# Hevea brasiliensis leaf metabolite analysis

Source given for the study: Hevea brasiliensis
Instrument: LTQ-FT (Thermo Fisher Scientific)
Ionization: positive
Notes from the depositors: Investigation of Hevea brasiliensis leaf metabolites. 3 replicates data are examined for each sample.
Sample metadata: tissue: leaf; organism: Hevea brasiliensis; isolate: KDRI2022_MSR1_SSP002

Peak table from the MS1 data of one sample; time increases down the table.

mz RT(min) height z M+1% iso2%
309.998 12.12 2.8e4 - - -
304.634 12.15 5.6e3 - - -
540.613 12.30 7.4e3 3 76 -
381.036 12.30 5.7e3 - - -
696.236 12.33 1.1e4 1 27 -
236.185 12.36 5.8e3 - - -
537.143 12.41 2.8e4 1 24 -
821.407 12.41 1.3e4 - - -
304.641 12.41 6.6e3 - - -
532.188 12.44 3.1e4 1 24 -
309.999 12.49 2.6e4 - - -
843.456 12.54 1.3e4 1 47 -
553.262 12.54 8.9e3 3 100 -
646.256 12.54 8.0e3 1 46 -
304.634 12.54 6.0e3 - - -
377.042 12.62 1.9e4 1 11 -
304.641 12.62 7.1e3 - - -
469.354 12.71 1.1e4 - - -
539.159 12.71 6.7e3 - - -
534.203 12.71 6.1e3 - - -
309.998 12.73 2.5e4 - - -
709.180 12.73 7.8e3 1 34 -
704.225 12.79 7.4e3 - - -
304.641 12.84 6.7e3 - - -
816.986 12.84 6.1e3 - - -
671.201 12.87 5.4e3 - - -
379.039 12.90 1.6e4 - - -
469.354 12.90 1.4e4 1 35 -
304.634 12.90 5.6e3 - - -
236.184 12.92 8.2e3 - - -
399.126 12.97 2.3e4 - - -
355.063 13.00 7.8e3 - - -
399.126 13.05 3.1e4 - - -
271.188 13.05 1.3e4 1 24 -
491.336 13.05 7.0e3 - - -
275.110 13.05 6.8e3 - - -
304.635 13.05 6.5e3 - - -
461.097 13.05 5.7e3 - - -
395.174 13.05 5.3e3 - - -
355.064 13.08 3.0e4 - - -
377.042 13.08 2.0e4 - - -
348.111 13.08 1.7e4 - - -
311.995 13.08 1.4e4 - - -
304.641 13.13 8.1e3 2 54 -
381.036 13.13 5.8e3 - - -
382.029 13.13 5.6e3 - - -
308.001 13.16 3.0e4 1 17 -
687.139 13.16 8.1e3 - - -
671.201 13.26 9.0e3 - - -
666.245 13.26 6.8e3 - - -
289.089 13.26 5.6e3 - - -
266.233 13.26 5.5e3 - - -
289.089 13.34 1.0e4 - - -
399.122 13.34 9.9e3 - - -
379.039 13.36 1.5e4 - - -
399.116 13.36 1.5e4 - - -
775.264 13.36 8.6e3 - - -
394.160 13.36 8.4e3 1 22 -
328.160 13.36 7.8e3 - - -
461.097 13.36 7.7e3 - - -
731.201 13.36 6.2e3 - - -
333.116 13.36 5.3e3 - - -
356.067 13.42 6.8e3 - - -
309.998 13.49 3.3e4 - - -
235.177 13.49 2.8e4 - - -
355.055 13.49 2.2e4 1 12 -
271.188 13.49 1.4e4 - - -
355.060 13.49 1.4e4 - - -
621.164 13.49 1.4e4 1 26 -
682.183 13.49 1.4e4 - - -
350.100 13.49 1.3e4 1 9 -
289.089 13.49 1.1e4 - - -
284.134 13.49 1.1e4 - - -
350.105 13.49 1.0e4 - - -
249.206 13.49 8.4e3 - - -
687.107 13.49 8.1e3 - - -
687.127 13.49 7.9e3 - - -
417.034 13.49 7.1e3 - - -
941.357 13.49 6.3e3 - - -
355.068 13.49 5.5e3 - - -
432.148 13.52 2.2e4 1 15 -
427.192 13.52 1.9e4 1 17 -
247.558 13.52 6.6e3 - - -
304.641 13.63 6.0e3 - - -
540.947 13.65 6.0e3 - - -
379.039 13.68 1.5e4 - - -
383.145 13.68 6.1e3 - - -
380.032 13.79 3.3e4 1 19 -
377.042 13.79 2.1e4 - - -
383.145 13.79 1.2e4 - - -
271.188 13.84 1.2e4 - - -
275.110 13.86 1.7e4 - - -
380.032 13.91 2.7e4 - - -
481.105 13.91 5.6e3 - - -
335.131 13.94 1.8e4 - - -
481.106 13.97 9.3e3 - - -
816.987 13.97 5.6e3 - - -
380.032 13.99 2.7e4 - - -
540.613 13.99 8.4e3 - - -
377.042 14.02 1.8e4 - - -
